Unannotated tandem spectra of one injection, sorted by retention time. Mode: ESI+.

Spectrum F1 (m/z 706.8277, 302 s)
strong (>30%): 398.1533 560.2565 561.2847
medium (5-30%): 399.1725 562.2596
weak (<5%): 380.1652

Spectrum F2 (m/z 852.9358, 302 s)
strong (>30%): 398.1405 706.3995 707.3832
medium (5-30%): 366.0739 399.0889 400.2357 708.3491 709.4691
weak (<5%): 380.0938 852.9372

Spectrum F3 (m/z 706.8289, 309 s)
strong (>30%): 398.1652 560.2933 561.2706
medium (5-30%): 399.1418 562.2860
weak (<5%): 380.1794 704.3342

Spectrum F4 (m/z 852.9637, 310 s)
strong (>30%): 706.3818 707.3789
medium (5-30%): 398.0991 399.1841 706.5522 708.3745 709.3696 851.4377
weak (<5%): 398.2031 835.2360

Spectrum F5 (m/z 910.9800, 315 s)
strong (>30%): 398.1330 399.1524 764.4611 765.4454 766.4564 850.4899
medium (5-30%): 400.1679 414.1084 415.1339 706.3790 707.3920 749.3984 767.4537 851.4728 893.3672 908.7150
weak (<5%): 495.2092 706.5607

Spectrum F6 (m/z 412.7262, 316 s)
strong (>30%): 121.0216 251.0885 343.0446 375.1477 382.0870 393.9887 396.0259 396.2480
medium (5-30%): 133.1081 157.0530 167.9901 169.0195 210.9588 246.0218 269.0534 340.8342 369.9591 382.2448

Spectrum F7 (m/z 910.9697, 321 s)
strong (>30%): 398.1833 399.1744 410.0829 410.2654 411.1482 526.0333 764.3811 765.3980 850.4275 890.9406 891.3044 892.1195 893.3675 893.8371 909.4459
medium (5-30%): 407.9625 712.1392 873.2659

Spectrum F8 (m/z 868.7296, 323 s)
strong (>30%): 398.0831 706.3589 707.4111 722.3984 723.3693
medium (5-30%): 399.1061 412.2137 560.2189 708.3786 720.3934 724.3623 754.1472 831.4050 833.3605 848.7972 849.2790 850.2413 851.3315

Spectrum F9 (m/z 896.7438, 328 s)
strong (>30%): 734.4028 735.3675 750.3467 751.4435 894.5222
medium (5-30%): 380.1124 398.1206 399.2164 429.8810 430.1262 588.2206 736.4492 750.5563 752.4691 850.4963 851.4314 852.3940 878.3366

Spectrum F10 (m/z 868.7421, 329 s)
strong (>30%): 398.1874 706.3391 707.3569 722.4768 723.3275 724.3226 850.2195 851.1768
medium (5-30%): 399.0139 412.0417 430.1809 440.8655 558.0132 560.3019 612.9955 613.8695 787.0867 850.4186

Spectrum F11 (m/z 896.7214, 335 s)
strong (>30%): 734.3467 735.3635 750.3600 817.2720 845.0542 866.4887 877.3195 877.6662 878.3779 879.2299 879.5630 880.2979
medium (5-30%): 398.1431 454.0220 644.1804 748.4905 751.5160 861.3314

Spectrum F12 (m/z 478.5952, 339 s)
strong (>30%): 380.1281 398.1241
medium (5-30%): 381.1445 399.1544 400.1374

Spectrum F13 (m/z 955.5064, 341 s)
strong (>30%): 478.1109
medium (5-30%): 380.2017 381.1337 398.1428 479.1551

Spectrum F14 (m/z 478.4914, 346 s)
strong (>30%): 380.1049 381.1520 398.1934
medium (5-30%): 382.1161 398.9080 399.1740 441.9598

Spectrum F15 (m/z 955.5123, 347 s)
strong (>30%): 380.0555 398.0811 398.3176 936.2751 937.2192 938.4280
medium (5-30%): 274.9280 358.9005 389.8031 399.1457 446.1153 478.2309 623.2979 626.1476 686.8699 800.3657 936.4336 939.4213

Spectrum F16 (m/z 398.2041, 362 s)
strong (>30%): 157.0991 159.0802 172.0844 237.9908 327.1969 364.9289
medium (5-30%): 121.1431 124.0839 142.0780 143.0564 145.0529 164.8964 171.0528 197.1780 206.1150 225.0826 306.8962 377.9601

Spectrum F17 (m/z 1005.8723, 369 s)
strong (>30%): 398.1100 399.1096 986.4513
medium (5-30%): 422.9318 469.1045 519.1777 525.9911 533.0394 534.0831 794.1790 858.0857 945.5134 968.4592 969.4392 985.7996 987.2424 987.4389 988.3589

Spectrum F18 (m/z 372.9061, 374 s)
strong (>30%): 203.0216 273.8969 283.9280 303.0529 356.1152 359.0841 370.1157
medium (5-30%): 300.9479

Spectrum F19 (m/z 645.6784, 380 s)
strong (>30%): 267.9615 351.8885 377.8670 394.9613 403.9594 522.0842 551.0530 627.3316
medium (5-30%): 192.9389 232.9531 335.9474 351.1099 380.0216 395.9394 427.1472 547.0530 587.4279 627.0352

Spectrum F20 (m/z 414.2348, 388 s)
strong (>30%): 150.0562 204.1653 204.9679 228.9596 382.0919 396.1078
medium (5-30%): 136.0843 142.1469 147.9902 161.9906 169.0216 177.9906 210.9280 270.9897 380.0220 382.3869 383.0840 393.8658

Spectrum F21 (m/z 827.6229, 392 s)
strong (>30%): 414.0733 560.2142 738.2098 769.4153 783.3243 790.1308 808.3016 809.3537 810.3684
medium (5-30%): 450.8973 536.7723 547.0587 573.2112 694.3125 730.0544 777.4905 792.4360 809.0486

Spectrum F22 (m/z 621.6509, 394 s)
strong (>30%): 380.1101 381.1345
medium (5-30%): 374.3030 379.1048 382.2954 397.9934 399.1308 441.0221 468.9623 517.9908 563.0698 579.0224 584.2278 603.4104 604.3264 605.0492
weak (<5%): 470.2010 585.1781

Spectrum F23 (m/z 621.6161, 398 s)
strong (>30%): 380.1387 381.1313 426.1488 427.0530 603.2490 604.2732
medium (5-30%): 235.9592 260.9280 429.2090 456.8959 464.0536 465.0219 482.9279 488.2298 497.2725 588.3027 602.2650 608.9611

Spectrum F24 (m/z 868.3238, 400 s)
strong (>30%): 398.1255 849.3118
medium (5-30%): 396.1439 397.2157 484.0703 526.9244 528.0341 707.4371 830.3710 831.4360 832.3783 837.3743 848.3846 849.4626 850.1646 850.4550 851.1024 851.6060

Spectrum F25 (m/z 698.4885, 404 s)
strong (>30%): 414.1223 415.1234
medium (5-30%): 412.0807 413.1349 679.2501 680.0669 680.4276
weak (<5%): 398.1136 482.9279

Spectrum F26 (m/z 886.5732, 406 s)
strong (>30%): 398.1432 399.2096 414.1497 850.3997 867.4484 868.2555 869.3174
medium (5-30%): 396.0576 412.1610 416.2398 483.9566 612.0224 716.9319 836.1183 840.4709 866.4651 867.0746 868.5433

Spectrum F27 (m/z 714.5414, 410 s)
strong (>30%): 398.0886 412.1056 413.0970 414.1405
medium (5-30%): 218.9911 260.0223 261.0055 342.0411 395.0877 396.0858 397.0878 399.1050 415.0802 428.1431 478.3394 496.8792 695.2452 696.2758

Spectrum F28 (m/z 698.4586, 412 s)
strong (>30%): 397.1965 398.0872 412.1462 413.0886 414.0931 679.3313 680.2187 680.4800 681.1759
medium (5-30%): 378.1161 380.0531 396.0804 415.1288 444.1377 444.9424 577.1468 617.0944 662.1440

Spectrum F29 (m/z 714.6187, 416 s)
strong (>30%): 398.1314 412.1108 413.1150 414.0992
medium (5-30%): 260.0438 309.9287 384.1646 385.0584 395.0147 396.0913 397.1589 399.0620 411.1440 415.1379 680.4614 696.2712 697.1674 697.7412

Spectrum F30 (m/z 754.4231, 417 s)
strong (>30%): 398.0985 708.3870 717.2271 735.1881 736.4110 737.1748 738.3141 752.4736
medium (5-30%): 414.0345 414.9775 447.0219 501.1412 545.4281 695.3304 701.2971 724.2307 729.0256 734.8931

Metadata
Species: Fungi
Mass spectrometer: amaZon X
Preparation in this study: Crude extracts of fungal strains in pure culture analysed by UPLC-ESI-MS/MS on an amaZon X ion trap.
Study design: Crude extracts of many fungal strains isolated from plant root endosphere were profiled by UPLC-ESI-MS/MS for chemotaxonomy. Each run is a different strain in pure culture.
Method: UPLC-ESI-MS/MS, amaZon X
Material: crude extract of pure fungal culture
Setting: root endosphere isolate
Project: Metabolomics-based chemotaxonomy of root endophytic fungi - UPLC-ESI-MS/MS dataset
